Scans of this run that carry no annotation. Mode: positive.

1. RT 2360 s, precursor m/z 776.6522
392.0807 (100), 591.2281 (51), 758.1021 (48), 538.5706 (41), 730.0125 (26), 733.2878 (25), 479.3292 (25), 427.4467 (24), 524.0824 (22), 688.3824 (20), 706.2053 (19), 700.1362 (18), 758.6204 (16), 372.7784 (14)

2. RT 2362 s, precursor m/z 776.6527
730.2704 (100), 728.4302 (68), 392.3740 (47), 758.0119 (38), 391.2007 (30), 635.2246 (25), 280.9789 (23), 630.4582 (21), 716.2804 (21), 445.0320 (19), 591.5265 (17), 689.9565 (15), 731.3718 (15), 596.0576 (15)

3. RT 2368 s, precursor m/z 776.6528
730.0151 (100), 758.5240 (84), 605.8714 (29), 715.0797 (25), 349.1796 (24), 572.4105 (20), 739.6276 (20), 386.9417 (16), 697.4554 (15), 740.6576 (15), 591.3256 (15), 757.8900 (14), 565.3638 (13), 746.2907 (13)

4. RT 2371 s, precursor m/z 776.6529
730.1316 (100), 758.4584 (72), 677.1852 (40), 444.5228 (35), 730.7535 (34), 562.7949 (25), 728.9464 (23), 511.1331 (22), 658.8607 (22), 591.6044 (21), 634.7197 (21), 454.9450 (21), 614.6940 (21), 392.2010 (20)

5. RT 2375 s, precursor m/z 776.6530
729.9145 (100), 730.4929 (78), 392.1469 (49), 758.2652 (47), 565.1730 (33), 373.2318 (32), 686.6225 (27), 664.4500 (23), 538.0727 (17), 562.1619 (16), 668.2889 (16), 706.0317 (14), 281.1281 (14), 476.9612 (13)

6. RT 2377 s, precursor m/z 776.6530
730.3878 (100), 538.3453 (38), 590.8217 (28), 740.3014 (27), 733.5297 (25), 625.7325 (21), 524.2665 (20), 446.7411 (20), 713.0015 (18), 605.7930 (13), 464.2176 (11), 758.9445 (11), 758.3830 (10), 392.3659 (8)

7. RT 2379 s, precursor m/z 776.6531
758.4536 (100), 730.2127 (99), 759.2234 (33), 538.1691 (30), 502.8234 (28), 568.2465 (21), 297.1336 (21), 740.2933 (17), 635.5365 (16), 723.0356 (15), 577.6188 (13), 447.0398 (13), 512.2944 (12), 667.3652 (12)

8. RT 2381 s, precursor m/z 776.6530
729.9144 (100), 758.3815 (83), 635.3173 (44), 733.5973 (44), 519.5132 (36), 392.3701 (32), 509.5960 (30), 387.0349 (27), 744.2572 (27), 713.3082 (27), 657.4659 (22), 558.8671 (20), 473.3719 (19), 591.3632 (18)

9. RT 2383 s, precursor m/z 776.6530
729.9407 (100), 758.4003 (99), 392.1541 (37), 730.5067 (26), 622.7052 (16), 629.1254 (14), 538.3331 (14), 591.3634 (14), 658.3146 (13), 520.8783 (13), 635.7162 (12), 697.1969 (12), 523.5844 (11), 625.6941 (11)

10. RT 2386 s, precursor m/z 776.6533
730.2169 (100), 591.4488 (40), 758.6727 (26), 635.3185 (23), 740.1165 (22), 391.8123 (21), 502.9477 (20), 767.1521 (19), 766.3730 (19), 658.8970 (18), 385.3824 (13), 444.9058 (13), 664.2205 (13), 538.2922 (11)

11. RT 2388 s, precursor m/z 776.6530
730.1758 (100), 392.1279 (51), 538.4050 (47), 729.1753 (27), 446.8851 (21), 617.3646 (19), 459.2498 (19), 740.2532 (16), 731.9377 (14), 494.9816 (10), 510.0477 (10), 591.4636 (9), 757.8834 (9), 385.0058 (9)

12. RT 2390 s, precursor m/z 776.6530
730.3000 (100), 591.1861 (30), 538.1564 (24), 758.1425 (23), 713.5374 (21), 760.4434 (19), 744.0413 (17), 371.0477 (17), 221.1199 (17), 757.2830 (14), 759.1207 (14), 280.9129 (14), 590.2980 (13), 635.5064 (13)

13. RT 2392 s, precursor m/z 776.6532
730.2889 (100), 591.2534 (65), 392.0287 (58), 538.2237 (37), 758.8449 (35), 740.0633 (22), 759.5815 (21), 694.6997 (21), 760.6331 (16), 591.7891 (15), 520.1016 (14), 343.1271 (14), 638.8932 (13), 414.9608 (12)

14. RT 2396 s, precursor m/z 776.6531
730.2866 (100), 635.1307 (56), 538.3940 (49), 392.2448 (39), 764.0364 (35), 758.0681 (33), 747.6236 (30), 731.0263 (29), 478.3332 (28), 577.2618 (27), 356.9213 (26), 607.5501 (24), 716.4520 (24), 705.2076 (23)

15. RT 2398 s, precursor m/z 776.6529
730.1038 (100), 758.2742 (54), 658.4723 (42), 593.4211 (35), 281.0717 (35), 591.1642 (34), 566.5721 (32), 660.4252 (32), 538.3879 (31), 726.8189 (30), 759.4114 (25), 735.2549 (23), 729.1311 (22), 703.2803 (20)

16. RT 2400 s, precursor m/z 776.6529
730.1594 (100), 758.4780 (59), 645.3590 (21), 392.2821 (20), 708.9033 (18), 716.2094 (17), 538.1719 (14), 365.2837 (14), 591.3159 (13), 354.9579 (13), 524.3883 (12), 502.8891 (12), 635.1675 (12), 390.2128 (11)

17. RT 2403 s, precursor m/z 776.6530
730.2340 (100), 758.4033 (74), 392.3205 (59), 591.1943 (33), 732.4062 (30), 746.0826 (27), 573.0428 (26), 635.2461 (24), 426.1126 (23), 734.7772 (22), 662.4509 (21), 517.1150 (19), 538.4457 (19), 269.0247 (18)

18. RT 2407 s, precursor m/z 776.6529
730.2507 (100), 740.4630 (45), 731.2827 (44), 699.1113 (30), 392.4280 (29), 538.2498 (25), 598.9183 (22), 591.0808 (21), 552.5224 (18), 729.2974 (17), 760.0392 (17), 250.8002 (16), 512.0503 (16), 266.9656 (14)

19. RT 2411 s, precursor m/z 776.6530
758.4248 (100), 730.2355 (70), 677.3062 (59), 740.4287 (56), 280.8979 (44), 538.5414 (38), 577.9993 (38), 561.3688 (34), 757.5847 (27), 635.5392 (26), 370.7960 (26), 686.8649 (26), 561.8846 (22), 694.9513 (22)

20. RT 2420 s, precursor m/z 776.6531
758.2432 (100), 538.1957 (75), 392.2074 (48), 591.2586 (42), 739.9063 (40), 734.1318 (31), 655.5026 (29), 758.7496 (27), 524.1663 (27), 639.0289 (22), 630.0363 (22), 599.0575 (22), 519.0728 (20), 369.2737 (20)

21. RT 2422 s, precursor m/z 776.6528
758.4108 (100), 757.8534 (47), 518.2557 (31), 538.4977 (29), 223.0405 (27), 711.6125 (26), 635.1560 (22), 591.3370 (22), 767.8590 (20), 726.6959 (16), 273.2100 (16), 444.9628 (15), 365.4422 (15), 609.9435 (15)

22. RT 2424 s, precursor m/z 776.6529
758.6599 (100), 729.9108 (54), 757.7441 (44), 591.4119 (35), 716.1564 (34), 392.2549 (34), 731.0070 (31), 447.0019 (30), 705.8787 (27), 753.4185 (25), 524.3015 (22), 604.0341 (22), 657.5313 (20), 562.2818 (20)

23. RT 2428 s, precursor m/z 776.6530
757.6517 (100), 733.4962 (42), 591.2473 (41), 392.2330 (38), 635.3202 (36), 310.2496 (31), 732.9280 (28), 730.4412 (25), 676.8815 (25), 758.2817 (18), 735.0084 (18), 717.1932 (15), 749.2886 (15), 639.1292 (13)

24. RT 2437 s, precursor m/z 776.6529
758.0851 (100), 759.0795 (23), 622.0009 (14), 746.2094 (14), 371.1186 (13), 522.1986 (13), 503.2034 (12), 658.7266 (12), 664.3658 (11), 591.5829 (11), 744.7023 (11), 340.9539 (9), 740.5331 (9), 388.2994 (9)

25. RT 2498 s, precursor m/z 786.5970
645.2479 (100), 768.8433 (15), 768.0192 (14), 729.2809 (6), 421.1760 (6), 737.1106 (5), 749.9403 (4), 393.3520 (4), 480.9471 (3), 740.7007 (3), 428.7775 (3), 518.9555 (3), 724.7026 (3), 617.5482 (3)

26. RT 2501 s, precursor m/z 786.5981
645.1947 (100), 704.9633 (30), 449.2165 (28), 532.2010 (11), 700.2830 (11), 714.8569 (11), 422.1390 (10), 452.9485 (10), 734.1993 (9), 334.9510 (9), 557.4455 (9), 737.1774 (8), 428.9500 (6), 504.2944 (6)

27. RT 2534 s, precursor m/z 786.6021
645.2752 (100), 768.5941 (85), 737.2858 (37), 579.2806 (25), 763.7101 (22), 495.0819 (20), 501.0409 (17), 769.5659 (16), 420.4548 (16), 369.8669 (15), 458.4570 (15), 631.6267 (14), 293.2914 (11), 686.6453 (11)

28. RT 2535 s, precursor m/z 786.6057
645.3066 (100), 579.5063 (47), 769.1412 (45), 572.4879 (45), 688.7009 (28), 669.3257 (25), 722.9517 (22), 768.4518 (20), 601.3595 (19), 531.9590 (19), 578.7797 (19), 587.7914 (18), 547.2020 (18), 770.1232 (13)

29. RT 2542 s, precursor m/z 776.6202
635.3145 (100), 758.3035 (37), 633.5822 (19), 730.1215 (9), 635.9008 (8), 615.1415 (8), 711.5928 (7), 502.7004 (6), 758.9625 (5), 766.8728 (4), 370.6929 (4), 444.9972 (3), 687.6368 (3), 469.9147 (3)

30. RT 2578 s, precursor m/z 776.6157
635.2427 (100), 758.2670 (28), 591.3284 (15), 758.8979 (13), 354.8864 (9), 730.3790 (9), 717.1727 (7), 703.2856 (6), 677.0459 (5), 357.0430 (5), 619.1202 (5), 744.1365 (5), 729.7991 (5), 740.3636 (4)

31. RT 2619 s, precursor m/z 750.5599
390.1042 (100), 706.9165 (70), 703.9696 (52), 547.2388 (24), 663.2731 (17), 732.4105 (15), 460.7990 (13), 686.1301 (12), 633.2068 (12), 705.2973 (12), 562.1994 (10), 652.3744 (10), 583.9666 (10), 686.8864 (9)

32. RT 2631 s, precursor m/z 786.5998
768.7614 (100), 392.3302 (64), 739.6878 (57), 688.2102 (34), 737.7371 (32), 715.3677 (19), 304.9531 (19), 423.2937 (19), 733.2129 (18), 704.0415 (17), 600.7828 (16), 750.6996 (16), 680.9554 (15), 616.0450 (15)

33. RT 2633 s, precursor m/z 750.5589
390.1147 (100), 703.9929 (63), 607.1207 (61), 705.2734 (51), 584.1432 (40), 651.6396 (30), 663.1934 (23), 729.8034 (21), 499.2485 (21), 609.1605 (19), 690.1567 (18), 269.1931 (16), 706.2926 (16), 669.3563 (16)

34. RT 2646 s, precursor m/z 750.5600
390.1278 (100), 703.9635 (74), 669.3156 (29), 651.1584 (28), 705.4423 (26), 546.8154 (22), 712.2084 (22), 732.6050 (21), 731.7145 (19), 733.1964 (18), 466.2959 (17), 663.3593 (14), 652.5482 (13), 733.8076 (10)

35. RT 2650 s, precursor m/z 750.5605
703.8815 (100), 584.0513 (99), 732.0964 (69), 390.3033 (54), 364.0424 (28), 444.7451 (24), 598.6909 (21), 280.7780 (20), 309.2858 (16), 602.1136 (16), 600.1277 (15), 367.9701 (14), 449.3643 (14), 568.0530 (14)

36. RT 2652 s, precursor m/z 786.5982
474.1915 (100), 739.9283 (41), 756.1482 (22), 392.1599 (21), 601.5018 (17), 736.5721 (17), 769.5341 (17), 502.3386 (16), 742.9269 (13), 687.7769 (12), 664.8609 (12), 645.6547 (12), 338.9557 (12), 391.3876 (10)

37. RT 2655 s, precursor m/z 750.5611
390.0142 (100), 705.0975 (54), 584.0549 (47), 392.1791 (41), 651.3720 (35), 643.9973 (32), 703.4860 (21), 663.1811 (20), 713.1630 (19), 611.3008 (16), 364.1620 (16), 732.4142 (16), 704.1677 (16), 570.9587 (16)

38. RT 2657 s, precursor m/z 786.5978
474.1171 (100), 502.4247 (15), 392.3738 (13), 768.4963 (9), 688.0663 (7), 669.4599 (5), 448.5406 (5), 423.2015 (5), 743.7928 (4), 739.9520 (4), 517.2919 (4), 740.5446 (4), 367.1254 (3), 558.3707 (3)

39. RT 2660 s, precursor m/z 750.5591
390.2758 (100), 703.9128 (78), 704.7841 (36), 732.5436 (26), 668.5783 (25), 584.1655 (24), 733.3061 (23), 693.2448 (21), 235.0787 (20), 568.1589 (18), 582.7956 (18), 392.1269 (17), 597.3345 (17), 367.1314 (15)

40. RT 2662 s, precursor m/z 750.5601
390.1808 (100), 703.7676 (60), 584.0065 (41), 562.0323 (36), 663.1638 (33), 732.7203 (32), 705.3695 (30), 339.0076 (27), 522.1404 (19), 665.7924 (19), 607.1293 (19), 658.6242 (18), 431.7128 (17), 292.1285 (17)

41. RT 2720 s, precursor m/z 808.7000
765.2591 (100), 278.2394 (53), 628.2668 (21), 790.5421 (20), 761.7776 (14), 749.1221 (13), 772.0874 (13), 645.3387 (12), 780.0206 (11), 264.1483 (9), 762.2850 (8), 754.4380 (6), 745.4417 (6), 509.2744 (5)

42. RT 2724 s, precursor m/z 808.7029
765.3058 (100), 278.1730 (47), 264.0607 (31), 744.9984 (13), 628.5653 (13), 762.0942 (11), 790.6625 (11), 749.3438 (11), 791.2498 (10), 673.1475 (9), 627.9214 (8), 646.2304 (7), 546.5885 (7), 524.1812 (7)

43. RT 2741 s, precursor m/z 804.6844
786.3810 (100), 770.9182 (64), 758.0198 (44), 548.9398 (36), 769.1356 (28), 785.5217 (28), 756.9596 (25), 650.3400 (23), 787.3333 (19), 804.6782 (18), 758.5506 (17), 648.6476 (17), 750.9463 (16), 267.0292 (16)

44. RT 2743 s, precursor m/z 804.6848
786.5383 (100), 758.1658 (92), 785.9058 (45), 432.6742 (27), 770.6196 (26), 626.4159 (24), 663.3336 (23), 795.4070 (21), 546.0408 (19), 787.1135 (15), 488.8605 (15), 672.1320 (14), 450.1388 (13), 742.1179 (13)

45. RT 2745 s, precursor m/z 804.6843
786.3038 (100), 758.1688 (83), 548.9247 (51), 757.2383 (18), 759.2421 (17), 770.2581 (14), 756.4486 (14), 575.3771 (13), 787.0345 (12), 720.0567 (12), 761.4827 (12), 669.3753 (11), 536.1972 (9), 591.5530 (9)

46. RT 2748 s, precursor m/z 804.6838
758.3821 (100), 786.5120 (53), 757.8426 (34), 768.2687 (21), 548.7828 (20), 428.8202 (14), 745.3743 (11), 488.7833 (10), 743.6122 (10), 787.1343 (9), 661.1977 (9), 705.8812 (8), 548.1605 (8), 761.4442 (8)

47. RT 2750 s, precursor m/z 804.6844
758.2623 (100), 786.4532 (68), 770.6307 (29), 722.7838 (21), 761.5472 (14), 771.5400 (12), 488.6670 (10), 754.7285 (7), 365.8804 (6), 768.7137 (6), 787.3079 (6), 532.0396 (6), 538.8705 (6), 789.9443 (6)

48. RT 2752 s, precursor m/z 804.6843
758.0842 (100), 786.4572 (50), 548.6851 (17), 756.5111 (15), 260.8742 (7), 528.4528 (6), 687.3284 (6), 400.4492 (6), 796.1908 (5), 787.3673 (5), 566.4599 (5), 770.6458 (5), 460.7852 (4), 605.6166 (4)

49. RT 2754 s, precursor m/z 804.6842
758.2237 (100), 786.3287 (44), 770.6807 (28), 744.3892 (26), 548.5853 (16), 787.1272 (15), 414.7996 (15), 474.9272 (10), 761.2778 (9), 463.4401 (7), 675.1968 (7), 604.8716 (7), 298.8592 (7), 561.9471 (7)

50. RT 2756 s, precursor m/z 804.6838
758.1959 (100), 786.4664 (66), 355.1135 (17), 757.2407 (15), 770.5968 (15), 754.5953 (12), 707.0117 (10), 489.3217 (9), 759.4304 (8), 704.3763 (8), 787.1312 (8), 741.0414 (7), 619.3311 (7), 453.0328 (6)

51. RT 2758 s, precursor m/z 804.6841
758.1323 (100), 786.4501 (64), 770.9431 (24), 787.1567 (16), 754.8154 (14), 770.3130 (14), 663.3129 (11), 548.4794 (11), 488.9471 (11), 566.4415 (11), 414.9477 (10), 280.9450 (10), 667.0687 (9), 354.9276 (8)

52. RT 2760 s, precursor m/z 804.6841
758.2609 (100), 786.5701 (48), 548.9153 (28), 785.7736 (20), 566.4968 (18), 491.9837 (16), 754.3632 (13), 686.5150 (9), 489.0022 (9), 354.8521 (9), 621.4960 (8), 670.3763 (8), 772.1896 (8), 448.5381 (7)

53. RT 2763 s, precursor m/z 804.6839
786.6389 (100), 758.2860 (75), 717.3151 (26), 566.1716 (22), 354.9978 (22), 691.2608 (20), 488.7299 (16), 548.7592 (14), 730.5821 (14), 785.6884 (14), 632.6118 (10), 732.4700 (9), 452.7849 (9), 400.8017 (8)

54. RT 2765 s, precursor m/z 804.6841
758.3549 (100), 786.4313 (58), 566.4326 (23), 787.1578 (16), 756.5607 (15), 743.2239 (13), 488.8333 (13), 770.8425 (13), 663.3088 (11), 775.2300 (10), 760.6999 (9), 621.3555 (9), 619.4166 (8), 736.9419 (7)

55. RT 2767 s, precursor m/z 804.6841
758.3397 (100), 786.5565 (33), 566.2421 (16), 770.5362 (14), 787.6536 (12), 549.0441 (10), 422.4438 (10), 754.5829 (10), 668.0398 (10), 302.9492 (7), 605.4548 (7), 387.2180 (7), 740.6994 (7), 785.9485 (6)

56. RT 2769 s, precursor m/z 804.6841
758.2355 (100), 786.4312 (71), 548.6990 (29), 770.4580 (22), 786.9520 (16), 604.9943 (12), 566.3361 (12), 726.8277 (12), 539.9603 (12), 663.9142 (11), 488.7560 (10), 726.2036 (8), 704.7072 (8), 609.7109 (7)

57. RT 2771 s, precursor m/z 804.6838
786.3115 (100), 758.3679 (100), 687.1638 (26), 566.3768 (23), 759.3526 (21), 756.5302 (15), 547.9843 (14), 658.5901 (13), 787.1470 (13), 414.9165 (12), 448.9955 (9), 724.5349 (9), 605.4655 (9), 683.3868 (8)

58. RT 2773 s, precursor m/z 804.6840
758.3327 (100), 488.6502 (43), 786.8254 (39), 786.1496 (27), 566.1766 (23), 770.7667 (20), 759.3101 (11), 355.1615 (9), 720.3272 (9), 550.2829 (9), 789.7947 (8), 549.0339 (7), 740.1987 (7), 605.4618 (7)

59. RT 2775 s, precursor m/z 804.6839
758.2652 (100), 786.3644 (53), 488.7692 (31), 524.3206 (23), 566.3842 (18), 687.2548 (18), 770.6384 (18), 674.3326 (16), 757.5605 (14), 434.0825 (12), 400.9289 (11), 787.2343 (10), 726.2594 (9), 432.2521 (8)

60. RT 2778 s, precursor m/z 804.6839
758.2552 (100), 786.3653 (31), 488.8217 (28), 786.9998 (10), 770.6446 (9), 757.3419 (7), 548.0365 (6), 237.2120 (6), 478.0456 (5), 651.7731 (5), 663.2322 (5), 355.2019 (4), 724.9601 (4), 566.6329 (4)

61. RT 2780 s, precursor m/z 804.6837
758.3445 (100), 786.4567 (53), 549.0131 (23), 770.4304 (23), 478.3392 (13), 774.5904 (10), 768.8362 (9), 772.4164 (9), 414.9242 (9), 754.9181 (8), 726.1185 (6), 355.2838 (5), 432.2122 (5), 542.1165 (5)

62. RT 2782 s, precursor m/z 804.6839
758.3300 (100), 786.5115 (85), 566.2856 (39), 770.1882 (28), 785.9980 (23), 548.8557 (21), 414.7956 (20), 551.3906 (15), 488.8283 (14), 674.0008 (13), 767.7328 (13), 532.6233 (9), 520.2872 (9), 756.6186 (9)

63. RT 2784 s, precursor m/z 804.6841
758.3081 (100), 786.4035 (58), 548.6295 (19), 770.5675 (16), 415.0443 (12), 566.4008 (9), 785.6749 (9), 754.3203 (9), 559.5119 (8), 741.1336 (7), 434.3727 (7), 565.8600 (6), 636.2200 (6), 562.9550 (5)

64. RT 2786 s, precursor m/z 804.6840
758.1321 (100), 786.3263 (48), 726.2104 (18), 566.1046 (16), 548.6729 (16), 488.7921 (15), 722.4812 (13), 759.0278 (11), 621.5128 (10), 787.1334 (10), 757.2251 (9), 744.5224 (7), 421.8792 (7), 605.2815 (7)

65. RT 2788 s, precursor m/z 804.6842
758.2859 (100), 786.4872 (49), 770.6296 (28), 548.8163 (24), 565.0748 (13), 488.8168 (12), 754.8746 (10), 785.8201 (9), 663.6147 (8), 415.0743 (8), 770.0088 (7), 619.1976 (7), 787.1993 (6), 385.1127 (6)

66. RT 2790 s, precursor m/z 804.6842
758.2999 (100), 786.6213 (48), 786.0784 (26), 785.3488 (25), 548.8348 (10), 677.5281 (9), 770.7797 (9), 478.6936 (8), 697.8589 (8), 768.2039 (7), 704.7859 (7), 679.4449 (7), 764.2050 (6), 711.2121 (6)

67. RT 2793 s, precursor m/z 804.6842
786.3079 (100), 758.4583 (94), 757.8942 (62), 770.5648 (50), 488.7914 (44), 566.0837 (34), 762.2896 (28), 788.1702 (21), 414.7848 (17), 524.2856 (16), 758.9602 (15), 548.8068 (15), 776.5464 (15), 374.8816 (14)

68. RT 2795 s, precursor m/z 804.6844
758.3309 (100), 786.0802 (36), 786.8132 (36), 770.3702 (24), 488.7727 (22), 754.6652 (21), 562.1708 (20), 512.7026 (12), 674.1281 (11), 774.6245 (11), 428.8607 (10), 759.3929 (10), 548.8682 (10), 518.9438 (9)

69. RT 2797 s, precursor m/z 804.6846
758.2225 (100), 786.6041 (66), 770.4357 (50), 488.9280 (48), 663.4216 (34), 354.9890 (33), 568.3293 (28), 548.7571 (26), 741.3289 (26), 785.8737 (25), 561.9608 (23), 566.1741 (21), 547.2593 (19), 505.0846 (19)

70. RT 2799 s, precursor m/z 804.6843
786.2695 (100), 758.5287 (71), 757.8983 (61), 787.0587 (54), 488.9255 (45), 548.9048 (30), 770.5428 (29), 767.9988 (18), 646.7748 (15), 715.4472 (14), 438.0255 (13), 759.3619 (12), 742.3818 (12), 525.9539 (11)

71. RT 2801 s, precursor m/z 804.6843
758.2172 (100), 786.2875 (55), 770.8722 (30), 663.2698 (26), 787.0496 (24), 725.4924 (23), 760.3286 (22), 355.0868 (18), 481.0394 (13), 670.7788 (13), 546.6143 (12), 705.1930 (12), 740.6917 (12), 761.7513 (10)

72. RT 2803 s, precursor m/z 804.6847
786.5760 (100), 758.3937 (79), 754.4457 (50), 794.5752 (50), 488.9102 (45), 743.5297 (25), 689.7635 (22), 524.0325 (20), 355.1328 (18), 605.6116 (17), 428.7914 (16), 770.4799 (16), 726.1437 (16), 663.5115 (16)

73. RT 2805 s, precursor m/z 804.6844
786.2313 (100), 770.6788 (52), 758.2568 (45), 787.0757 (39), 262.2426 (32), 488.8570 (27), 673.9853 (23), 524.1012 (19), 586.0969 (16), 704.9252 (15), 757.6410 (15), 680.4656 (14), 721.2841 (13), 450.3742 (13)

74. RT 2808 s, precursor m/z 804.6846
786.2980 (100), 488.8156 (55), 770.8094 (46), 414.7847 (35), 726.6230 (34), 758.7793 (34), 787.0692 (31), 524.0658 (26), 754.6556 (25), 719.9547 (21), 757.7126 (17), 771.6198 (17), 321.2742 (15), 545.9591 (15)

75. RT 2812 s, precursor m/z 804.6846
786.6304 (100), 489.1540 (37), 548.5084 (31), 758.3312 (24), 524.1617 (20), 414.8347 (16), 477.6963 (16), 761.7941 (15), 355.0359 (15), 688.8648 (14), 591.5375 (14), 740.6940 (13), 549.0443 (13), 697.4706 (12)

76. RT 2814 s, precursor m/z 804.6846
786.5181 (100), 785.9525 (63), 759.1480 (44), 705.9528 (28), 770.0383 (27), 772.3583 (24), 758.5398 (23), 770.6305 (21), 686.7088 (19), 744.2505 (16), 682.5888 (15), 660.4533 (15), 563.9673 (15), 548.2075 (13)

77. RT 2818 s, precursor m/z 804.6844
524.0158 (100), 757.9204 (96), 786.5098 (66), 787.0336 (39), 673.3096 (37), 414.7334 (37), 745.0319 (34), 785.8055 (32), 795.0688 (28), 566.2831 (25), 488.7848 (24), 520.3599 (20), 698.2053 (18), 759.4664 (17)

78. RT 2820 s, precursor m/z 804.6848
786.4202 (100), 560.8063 (41), 745.1666 (39), 663.5159 (27), 770.4943 (26), 754.5266 (25), 741.1618 (24), 674.8049 (22), 748.1992 (17), 355.2881 (15), 712.1296 (15), 698.9492 (15), 767.6334 (14), 548.7158 (14)

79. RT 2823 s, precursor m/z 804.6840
786.4778 (100), 488.8078 (37), 663.3788 (16), 770.7430 (15), 757.8578 (15), 685.1260 (12), 724.3431 (12), 524.1961 (11), 605.4847 (11), 754.8548 (9), 766.3843 (9), 784.1281 (9), 761.1999 (8), 562.2038 (8)

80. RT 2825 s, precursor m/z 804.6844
786.5410 (100), 767.6964 (47), 488.5117 (40), 562.0828 (32), 548.9322 (27), 744.2849 (24), 760.6898 (23), 723.6364 (13), 735.5482 (13), 607.4579 (13), 227.1268 (12), 564.1993 (12), 430.8025 (12), 750.7112 (10)

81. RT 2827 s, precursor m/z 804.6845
786.5350 (100), 663.5106 (32), 540.2379 (27), 770.3313 (26), 676.9123 (24), 355.0437 (23), 605.4255 (21), 787.3352 (21), 619.3246 (19), 324.8032 (16), 415.1230 (16), 669.0534 (15), 524.0514 (13), 758.9496 (13)

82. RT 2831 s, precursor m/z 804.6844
786.3630 (100), 761.4205 (56), 552.0879 (35), 433.3188 (30), 414.9248 (28), 758.4908 (28), 718.9483 (28), 339.0369 (26), 754.5214 (25), 619.4851 (19), 803.1776 (18), 568.3721 (18), 564.3663 (16), 737.0389 (16)

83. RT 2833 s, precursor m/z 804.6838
786.3444 (100), 488.7479 (47), 568.0671 (39), 770.3691 (32), 787.1823 (31), 733.7651 (29), 280.8970 (25), 758.0989 (23), 414.9108 (21), 761.4059 (20), 663.4518 (19), 769.2095 (18), 759.1339 (18), 776.0421 (16)

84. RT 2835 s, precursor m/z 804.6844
786.6542 (100), 786.0086 (78), 662.8965 (37), 773.1667 (30), 562.2148 (27), 770.5046 (27), 719.7975 (25), 683.2879 (25), 524.1282 (21), 772.0875 (20), 619.3993 (16), 414.7779 (16), 761.8755 (15), 548.1265 (15)

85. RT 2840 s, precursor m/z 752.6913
392.2001 (100), 351.3032 (42), 735.2244 (29), 715.3334 (23), 329.3671 (23), 631.2017 (16), 295.1153 (16), 645.3649 (15), 696.0388 (15), 640.2855 (14), 433.3769 (14), 253.0301 (14), 736.0455 (13), 567.2182 (13)

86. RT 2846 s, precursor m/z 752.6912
392.2019 (100), 706.0207 (48), 390.2280 (48), 692.5248 (46), 707.1815 (29), 735.1770 (28), 466.2824 (27), 438.1229 (26), 720.3251 (25), 300.9241 (20), 671.3328 (19), 629.1542 (19), 640.7936 (17), 467.0398 (16)

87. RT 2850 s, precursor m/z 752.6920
392.1818 (100), 733.9127 (40), 688.8386 (37), 509.3390 (31), 479.4574 (31), 695.9149 (29), 734.7255 (25), 731.9621 (25), 679.2255 (18), 283.1942 (17), 710.9467 (15), 642.0453 (12), 493.0413 (12), 584.7947 (12)

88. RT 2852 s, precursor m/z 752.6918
392.1530 (100), 734.2766 (55), 718.0285 (32), 705.6628 (32), 625.7340 (30), 670.8135 (29), 546.0845 (28), 464.5045 (26), 734.9073 (25), 707.0269 (24), 631.4548 (24), 693.2066 (22), 367.2016 (21), 390.3744 (21)

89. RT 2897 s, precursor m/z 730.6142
392.1690 (100), 712.7501 (34), 680.8163 (24), 699.4139 (24), 294.1563 (16), 712.1232 (16), 710.0309 (14), 594.9176 (13), 590.9453 (12), 620.1371 (11), 593.4425 (10), 609.5400 (10), 688.6357 (10), 606.1941 (9)

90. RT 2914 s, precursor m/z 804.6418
663.4398 (100), 758.2237 (66), 786.4081 (19), 488.7159 (10), 432.5055 (8), 687.6125 (4), 774.4536 (4), 747.5060 (3), 524.2241 (3), 690.3722 (3), 757.3057 (3), 548.7137 (2), 759.6986 (2), 669.2924 (2)

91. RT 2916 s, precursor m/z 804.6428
663.4636 (100), 758.5046 (63), 757.9501 (50), 488.7589 (27), 786.4746 (16), 524.2650 (15), 354.8808 (12), 787.0647 (10), 548.7246 (10), 706.3327 (5), 678.1175 (4), 562.8979 (4), 684.8829 (4), 735.8732 (4)

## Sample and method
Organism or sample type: Homo sapiens
Preparation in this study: Lipid extraction from cultured fibroblasts; lipidomics by LC-MS.
Material: fibroblast cells
Treatment: human cytomegalovirus infection
Data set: MetaboLights MTBLS652 - GNPS Infection-Induced Peroxisome Biogenesis Is a Metabolic Strategy for Herpesvirus Replication
